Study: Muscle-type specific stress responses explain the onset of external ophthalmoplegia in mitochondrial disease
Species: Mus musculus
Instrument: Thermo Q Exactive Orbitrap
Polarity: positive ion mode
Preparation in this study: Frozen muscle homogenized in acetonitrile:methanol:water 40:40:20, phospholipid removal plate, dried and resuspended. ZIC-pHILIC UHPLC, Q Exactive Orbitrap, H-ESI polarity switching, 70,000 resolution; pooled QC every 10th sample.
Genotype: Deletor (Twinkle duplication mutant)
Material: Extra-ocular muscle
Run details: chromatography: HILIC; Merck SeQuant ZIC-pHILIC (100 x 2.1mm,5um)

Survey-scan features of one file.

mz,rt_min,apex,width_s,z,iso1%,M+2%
167.091,5.30,5.3e5,14,-,-,-
86.096,5.30,5.2e5,20,-,-,-
103.039,5.30,2.9e5,23,-,-,-
195.088,5.30,1.4e5,78,-,-,-
309.130,5.30,1.4e5,13,-,-,-
140.047,5.30,1.1e5,10,-,-,-
71.012,5.30,1.1e5,15,-,-,-
177.088,5.30,1.1e5,56,-,-,-
268.221,5.32,4.2e5,13,-,-,-
119.035,5.32,3.4e5,34,-,-,-
136.056,5.32,2.9e5,12,-,-,-
267.983,5.32,1.8e5,15,-,-,-
294.100,5.32,1.7e5,16,-,-,-
290.135,5.32,1.4e5,21,-,-,-
57.033,5.32,1.2e5,26,-,-,-
120.091,5.32,1.2e5,17,-,-,-
180.102,5.32,1.0e5,26,-,-,-
256.175,5.32,9.9e4,37,-,-,-
112.039,5.32,9.5e4,9,-,-,-
112.087,5.34,3.2e5,92,-,-,-
268.059,5.34,3.0e5,7,-,-,-
166.079,5.34,2.6e5,23,-,-,-
85.040,5.34,1.3e5,10,-,-,-
155.107,5.34,1.2e5,9,-,-,-
267.755,5.34,1.1e5,15,-,-,-
462.184,5.34,1.1e5,13,-,-,-
61.028,5.34,1.0e5,22,-,-,-
276.180,5.36,1.5e6,26,1,14,-
144.066,5.36,6.5e5,55,-,-,-
160.062,5.36,2.9e5,10,-,-,-
99.055,5.36,2.3e5,15,-,-,-
185.117,5.36,1.9e5,17,-,-,-
178.072,5.36,1.7e5,17,-,-,-
196.081,5.36,1.3e5,58,-,-,-
67.025,5.38,4.4e5,21,-,-,-
419.315,5.38,2.1e5,92,-,-,-
267.639,5.38,1.6e5,10,-,-,-
472.175,5.38,1.5e5,27,-,-,-
107.070,5.38,1.3e5,24,-,-,-
174.076,5.38,1.3e5,15,-,-,-
135.053,5.38,1.0e5,9,-,-,-
59.061,5.40,1.7e6,17,-,-,-
301.139,5.40,2.9e5,31,-,-,-
136.057,5.40,2.5e5,20,-,-,-
57.034,5.40,1.9e5,23,-,-,-
61.029,5.40,1.7e5,19,-,-,-
133.049,5.40,1.1e5,19,-,-,-
156.065,5.40,1.1e5,19,-,-,-
176.128,5.40,9.7e4,21,-,-,-
97.991,5.40,9.5e4,46,-,-,-
268.128,5.42,6.1e5,16,-,-,-
139.073,5.42,4.8e5,13,-,-,-
149.092,5.42,3.6e5,12,-,-,-
173.092,5.42,3.1e5,29,-,-,-
162.113,5.42,2.4e5,23,-,-,-
268.072,5.42,2.4e5,14,2,47,-
104.071,5.44,2.1e6,17,-,-,-
139.050,5.44,9.8e5,6,-,-,-
215.139,5.44,6.6e5,20,-,-,-
123.117,5.44,6.3e5,26,-,-,-
268.076,5.44,4.0e5,15,-,-,-
136.021,5.44,3.5e5,10,-,-,-
205.143,5.44,2.1e5,31,-,-,-
242.284,5.44,1.8e5,28,-,-,-
141.114,5.44,1.6e5,41,-,-,-
164.092,5.46,2.2e6,96,-,-,-
461.181,5.46,4.7e5,26,-,-,-
81.045,5.46,4.2e5,62,-,-,-
128.107,5.46,3.8e5,22,-,-,-
269.092,5.46,1.3e5,6,-,-,-
156.102,5.46,1.1e5,56,-,-,-
584.196,5.48,6.3e5,14,1,28,-
268.218,5.48,2.9e5,12,-,-,-
127.050,5.48,2.0e5,29,-,-,-
128.071,5.48,1.5e5,50,-,-,-
313.175,5.48,1.4e5,28,-,-,-
139.042,5.48,1.3e5,6,-,-,-
267.991,5.48,1.3e5,12,-,-,-
339.345,5.48,1.1e5,28,-,-,-
304.175,5.48,9.5e4,21,-,-,-
199.037,5.50,2.9e5,13,-,-,-
268.225,5.50,1.8e5,12,-,-,-
95.060,5.50,1.7e5,19,-,-,-
506.235,5.50,1.6e5,21,-,-,-
256.166,5.50,1.5e5,39,-,-,-
239.148,5.50,1.2e5,12,-,-,-
339.081,5.50,1.1e5,15,-,-,-
198.043,5.50,1.0e5,17,-,-,-
400.244,5.50,9.6e4,14,-,-,-
222.112,5.51,1.8e5,102,-,-,-
268.136,5.51,1.5e5,9,-,-,-
59.073,5.51,1.1e5,33,-,-,-
362.157,5.51,1.0e5,15,-,-,-
184.170,5.53,1.2e6,34,-,-,-
142.123,5.53,1.9e5,9,-,-,-
274.165,5.53,1.1e5,29,-,-,-
139.050,5.57,1.9e6,14,1,8,-
59.061,5.57,1.8e6,11,-,-,-
141.066,5.57,8.7e5,12,-,-,-
72.081,5.57,2.5e5,14,-,-,-
